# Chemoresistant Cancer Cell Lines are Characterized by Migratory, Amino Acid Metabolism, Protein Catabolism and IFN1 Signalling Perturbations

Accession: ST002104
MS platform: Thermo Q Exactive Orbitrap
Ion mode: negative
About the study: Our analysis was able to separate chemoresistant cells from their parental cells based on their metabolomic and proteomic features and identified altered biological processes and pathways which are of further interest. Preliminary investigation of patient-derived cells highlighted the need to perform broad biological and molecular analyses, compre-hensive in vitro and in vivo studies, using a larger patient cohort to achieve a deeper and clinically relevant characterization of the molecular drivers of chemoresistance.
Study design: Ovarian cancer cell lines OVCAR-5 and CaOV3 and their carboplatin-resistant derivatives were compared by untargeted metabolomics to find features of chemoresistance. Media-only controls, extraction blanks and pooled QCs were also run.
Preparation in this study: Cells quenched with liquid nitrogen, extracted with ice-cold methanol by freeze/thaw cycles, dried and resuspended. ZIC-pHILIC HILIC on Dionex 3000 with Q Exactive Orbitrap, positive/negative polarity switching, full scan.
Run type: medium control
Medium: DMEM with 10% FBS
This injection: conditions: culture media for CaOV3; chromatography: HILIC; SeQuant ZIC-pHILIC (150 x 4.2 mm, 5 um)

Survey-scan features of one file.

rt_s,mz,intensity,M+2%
536,321.7668,1.9e5,-
536,221.8114,1.8e5,-
536,189.8729,1.8e5,-
536,321.7839,1.7e5,-
537,228.8384,1.8e6,-
537,315.7728,1.3e6,-
537,326.1240,9.3e5,-
537,230.8362,4.3e5,-
537,246.8040,2.4e5,-
537,410.6992,1.8e5,-
538,235.8403,6.8e5,-
538,404.7049,4.5e5,-
538,139.9060,3.6e5,-
538,203.8186,3.2e5,-
538,269.8103,1.7e5,-
539,317.7709,1.8e6,-
539,130.0506,2.9e5,-
539,394.6602,2.8e5,-
539,267.8124,1.8e5,-
539,159.0659,1.7e5,-
540,146.9080,9.7e5,-
540,237.8384,5.4e5,-
540,148.9062,4.4e5,-
540,288.1562,3.3e5,-
540,299.7632,3.0e5,-
540,497.6345,2.3e5,-
542,408.7014,5.1e5,-
542,178.8656,3.7e5,-
542,248.8189,3.1e5,-
542,178.8801,1.7e5,-
543,214.7975,1.0e6,-
543,159.8865,5.5e5,-
543,144.9751,4.2e5,-
543,205.8161,3.9e5,-
543,301.7321,2.8e5,-
543,171.1387,1.9e5,-
543,91.0398,1.7e5,-
544,303.7301,4.4e5,-
544,230.7658,3.8e5,-
544,196.8316,3.4e5,-
544,296.7975,2.7e5,-
544,252.8150,2.2e5,-
544,392.6625,2.1e5,-
544,146.0534,2.0e5,-
545,176.8674,4.1e5,-
545,143.9186,3.8e5,-
545,205.7940,2.7e5,-
545,136.9278,2.6e5,-
546,141.9204,6.7e5,-
546,178.0718,2.0e5,-
546,186.9051,1.8e5,-
546,232.8511,6.5e5,-
547,130.0142,5.7e5,-
547,216.7949,5.3e5,-
547,250.8167,3.8e5,-
547,194.8337,3.1e5,-
547,218.7928,2.3e5,-
547,290.0126,2.1e5,-
548,230.8529,6.8e5,-
548,169.0615,2.9e5,-
548,236.7583,1.9e5,-
550,212.7997,6.5e5,-
550,205.8519,6.3e5,-
550,323.1066,6.2e5,-
550,205.8479,5.3e5,-
550,161.8843,5.2e5,-
550,203.8537,5.0e5,-
550,292.8009,2.6e5,-
550,207.8498,2.0e5,-
551,307.7257,2.1e5,-
551,197.0233,1.7e5,-
552,185.1053,8.3e5,-
552,162.0405,3.7e5,-
552,205.7997,2.3e5,-
553,618.3523,1.1e6,-
553,139.9505,1.7e5,-
554,142.0506,9.9e5,-
554,106.9804,1.9e5,-
555,137.9535,2.5e5,-
555,185.6069,2.0e5,-
556,203.8684,4.6e5,-
556,190.0366,2.7e5,-
556,273.9143,1.9e5,-
557,292.1399,1.8e6,-
557,168.0133,1.7e5,-
557,216.0872,8.7e5,-
557,100.9853,7.6e5,-
557,200.9838,7.1e5,-
557,211.9473,6.0e5,-
557,110.9754,5.8e5,-
557,289.0302,4.2e5,-
557,619.3565,4.2e5,-
557,291.9147,2.3e5,-
557,280.9163,2.0e5,-
558,563.3105,9.3e5,-
558,209.9495,6.5e5,-
559,559.3163,8.3e5,-
559,287.0317,7.8e5,-
559,202.9821,2.9e5,-
559,389.8121,2.4e5,-
559,250.0361,1.9e5,-
560,487.3050,4.0e5,-
560,309.8457,3.1e5,-
560,298.8821,3.0e5,-
560,293.1430,2.9e5,-
560,300.8799,2.8e5,-
560,392.6976,2.2e5,-
560,385.0606,2.1e5,-
560,559.5646,2.0e5,-
560,275.9659,1.7e5,-
560,597.3866,1.7e5,-
561,146.0456,1.1e6,-
561,294.7991,4.0e5,-
561,106.9807,3.4e5,-
561,289.9169,3.0e5,-
561,135.0449,2.9e5,-
561,407.6560,2.3e5,-
562,231.9761,3.5e5,-
562,560.3195,2.1e5,-
562,373.2240,1.9e5,-
563,103.0398,1.1e6,-
563,235.0720,4.6e5,-
563,147.0660,3.0e5,-
563,307.8480,2.2e5,-
563,453.3339,1.9e5,-
563,387.8144,1.7e5,-
564,159.0296,1.7e5,-
565,205.8665,5.7e5,-
565,196.0281,1.9e5,-
565,299.7954,1.9e5,-
565,206.0463,1.9e5,-
566,133.0503,2.4e5,-
566,136.9279,1.9e5,-
567,267.0651,5.5e5,-
567,205.8056,3.6e5,-
567,203.8081,2.8e5,-
567,196.8316,1.8e5,-
567,194.8338,1.7e5,-
568,214.7976,7.8e5,-
568,141.9204,2.0e5,-
569,190.0716,1.9e5,-
570,209.8374,1.7e5,-
572,216.7950,4.8e5,-
572,205.8479,4.6e5,-
572,203.7978,1.8e5,-
573,300.7582,1.0e6,-
573,516.3293,4.2e5,-
573,205.8578,2.4e5,-
573,394.6603,2.1e5,-
573,221.8615,1.7e5,-
574,323.9358,2.3e5,-
574,205.7946,1.8e5,-
575,159.8865,4.7e5,-
575,616.4071,3.5e5,-
576,243.0618,1.9e6,-
576,160.0611,6.9e5,-
576,197.0233,3.9e5,-
577,188.0561,1.9e6,-
577,147.0447,6.0e5,-
577,246.0021,4.3e5,-
577,203.8499,3.7e5,-
577,164.0846,3.0e5,-
577,439.8342,2.2e5,-
577,229.7903,2.0e5,-
577,188.8288,1.7e5,-
577,177.0916,1.7e5,-
577,408.1401,1.4e6,-
577,244.0045,9.5e5,-
577,306.0573,9.4e5,-
577,350.9022,3.3e5,-
577,161.8842,3.3e5,-
577,433.1393,3.0e5,-
577,249.7813,1.9e5,-
577,443.8300,1.9e5,-
578,263.9675,6.6e5,-
578,164.0570,3.1e5,-
578,435.1382,2.0e5,-
579,261.9697,8.2e5,-
579,258.9905,6.7e5,-
579,352.8998,3.8e5,-
579,251.0704,3.7e5,-
579,391.0706,3.3e5,-
579,166.0769,2.9e5,-
579,441.8323,2.8e5,-
579,165.0686,2.2e5,-
579,189.0594,2.0e5,-
579,203.8595,2.0e5,-
579,617.4094,1.7e5,-
580,587.2008,4.5e5,-
580,224.0230,4.5e5,-
580,148.0612,3.3e5,-
580,260.9887,2.9e5,-
581,355.0353,8.4e5,52
581,245.9915,2.3e5,-
582,167.0574,3.5e5,-
583,168.0497,2.7e5,-
584,265.1474,1.7e5,-
585,806.5371,7.7e5,-
585,221.7889,2.6e5,-
585,221.8112,2.2e5,-
